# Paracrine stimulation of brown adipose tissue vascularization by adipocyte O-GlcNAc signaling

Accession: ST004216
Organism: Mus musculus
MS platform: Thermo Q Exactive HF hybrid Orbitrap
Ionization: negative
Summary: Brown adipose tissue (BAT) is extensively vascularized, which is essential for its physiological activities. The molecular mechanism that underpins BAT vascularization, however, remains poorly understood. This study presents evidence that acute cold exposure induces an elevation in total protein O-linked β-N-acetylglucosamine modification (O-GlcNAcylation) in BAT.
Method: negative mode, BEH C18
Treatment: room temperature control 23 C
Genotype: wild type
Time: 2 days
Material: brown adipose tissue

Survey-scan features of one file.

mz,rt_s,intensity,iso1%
533.291,667,2.0e4,32
212.979,667,1.6e4,-
788.585,668,2.2e4,47
830.498,668,1.9e4,50
234.039,668,1.8e4,-
129.976,669,1.3e5,-
925.520,669,3.4e4,40
146.966,669,8.9e4,-
384.935,669,3.7e4,-
396.933,669,2.2e4,-
452.922,669,2.0e4,-
92.928,669,1.7e4,-
306.919,670,2.9e4,-
724.532,670,1.8e4,47
210.937,670,1.6e4,-
232.987,670,1.4e4,-
220.965,671,1.1e5,-
288.953,671,1.0e5,-
278.924,671,2.5e4,-
242.943,671,1.7e4,-
197.963,671,1.4e4,-
356.940,671,6.0e4,-
260.958,671,3.6e4,-
424.928,671,3.2e4,-
868.536,671,2.1e4,65
459.327,672,1.1e5,36
800.548,672,9.9e4,-
328.945,672,3.9e4,-
152.978,672,1.9e4,-
143.035,672,1.8e4,-
492.915,672,1.7e4,-
170.944,672,1.7e4,-
857.680,673,2.8e4,-
726.547,673,1.8e4,45
924.563,674,1.5e4,42
627.562,674,1.3e4,-
143.035,675,1.6e4,-
858.683,675,1.4e4,-
637.590,676,4.5e4,50
884.521,678,1.6e4,49
894.551,678,1.7e5,52
962.540,678,6.5e4,53
505.332,678,3.0e4,-
91.842,678,2.6e4,-
527.289,678,2.3e4,-
1030.525,678,1.5e4,68
806.498,679,3.2e4,49
816.536,679,2.4e4,48
553.494,679,2.0e4,38
166.982,680,2.1e4,-
115.021,680,1.2e4,-
738.510,680,2.0e5,49
233.047,680,4.4e4,-
925.524,680,3.7e4,52
874.487,680,1.3e4,48
762.512,681,8.2e4,48
397.332,682,1.5e4,-
143.035,683,2.0e4,-
129.019,685,2.0e4,-
727.530,685,1.3e4,44
788.548,685,2.4e4,61
774.547,685,1.7e4,-
844.612,685,1.4e4,-
747.568,686,1.8e5,44
872.567,686,1.1e5,47
815.556,686,3.3e4,46
479.323,686,1.9e4,-
940.556,687,4.0e4,56
505.332,688,2.0e5,34
143.035,688,1.6e4,-
794.551,688,1.4e4,64
884.545,688,1.3e4,-
750.532,690,2.5e4,44
716.526,690,2.6e4,43
311.295,690,1.5e4,-
950.581,692,1.4e4,59
946.584,693,3.3e4,-
84.991,693,2.3e4,-
143.035,694,1.9e4,-
947.587,695,1.9e4,-
878.596,696,1.6e5,56
609.559,696,2.6e5,39
337.311,696,2.9e4,25
129.019,696,1.8e4,-
599.529,697,5.2e4,39
626.549,697,4.3e4,38
925.524,697,2.4e4,-
143.035,698,1.7e4,-
87.840,698,1.7e4,-
858.531,699,1.2e5,53
926.516,699,4.9e4,43
199.134,699,1.4e4,-
848.503,700,1.5e4,45
143.035,701,2.0e4,-
541.305,702,1.3e4,-
383.353,703,1.6e4,-
119.947,703,2.4e4,-
146.983,703,1.2e4,-
459.327,704,1.6e5,35
495.303,704,1.5e4,-
770.517,705,3.6e4,55
963.543,707,2.0e4,32
129.019,708,2.0e4,-
1030.525,708,1.4e4,38
447.143,709,1.2e4,-
192.971,709,1.2e4,-
99.006,710,3.4e4,-
346.912,710,1.5e4,-
396.933,711,1.9e4,-
844.537,711,1.7e4,51
776.548,712,9.0e4,45
699.499,712,2.0e4,45
688.495,712,1.3e4,37
898.583,713,1.8e4,-
831.598,715,4.8e4,-
815.509,715,1.3e4,-
918.551,716,4.6e4,-
720.500,717,4.8e4,49
742.541,717,2.2e4,53
986.539,717,2.1e4,49
817.505,717,1.9e4,61
850.565,717,2.5e5,51
747.520,717,1.3e5,46
830.498,718,1.2e5,46
919.554,718,2.5e4,38
820.470,718,1.5e4,43
898.486,719,4.3e4,49
84.725,719,2.4e4,-
966.475,720,1.3e4,63
853.584,720,1.9e4,-
769.506,721,2.7e4,-
143.035,721,1.8e4,-
582.511,722,8.4e4,37
572.482,722,2.6e4,39
599.501,722,1.7e4,35
746.515,724,2.0e4,-
861.554,724,1.6e4,51
990.570,725,2.0e4,62
854.596,726,2.8e5,52
922.582,726,5.4e4,64
143.035,726,1.8e4,-
834.530,727,1.1e5,50
902.518,727,3.5e4,50
146.966,729,6.1e4,-
1021.528,729,1.4e4,75
953.542,730,5.0e4,55
98.397,730,1.3e4,-
449.312,731,1.7e5,24
769.506,733,2.9e4,-
714.511,733,1.6e4,47
877.584,735,1.5e4,-
894.551,736,5.8e4,53
876.580,737,2.6e4,-
962.539,737,2.1e4,63
806.498,737,4.2e4,-
834.614,738,1.5e4,-
874.487,738,1.5e4,42
738.510,738,2.8e5,47
807.502,739,1.8e4,-
856.515,740,1.0e5,47
87.616,740,2.1e4,-
924.501,741,3.4e4,50
862.558,742,4.6e4,-
810.531,742,3.3e4,-
143.035,742,1.9e4,-
966.571,744,6.4e4,48
861.554,744,9.0e4,-
863.561,744,1.4e4,-
898.583,746,2.2e5,49
92.402,746,2.5e4,-
811.534,746,1.7e4,-
821.570,746,1.6e4,-
820.566,748,2.9e4,-
92.291,748,7.3e4,-
569.337,748,1.7e4,-
207.650,749,2.0e4,-
742.541,750,2.7e5,47
89.287,752,3.3e4,-
200.643,753,2.4e4,-
89.176,754,9.4e4,-
872.558,754,2.8e4,-
129.019,755,1.9e4,-
802.608,755,1.6e4,-
787.536,755,1.4e4,-
870.552,755,2.1e5,51
938.538,755,5.7e4,51
792.533,755,2.9e4,49
165.019,756,2.8e5,-
782.499,756,3.3e4,39
786.532,757,2.8e4,-
1006.526,757,1.3e4,-
881.523,758,1.3e4,48
143.035,761,1.7e4,-
894.552,761,1.7e4,-
830.498,761,2.3e4,52
852.581,762,7.0e4,54
832.514,762,6.0e4,50
922.583,762,1.3e4,55
827.566,763,5.3e4,-
900.502,763,2.3e4,40
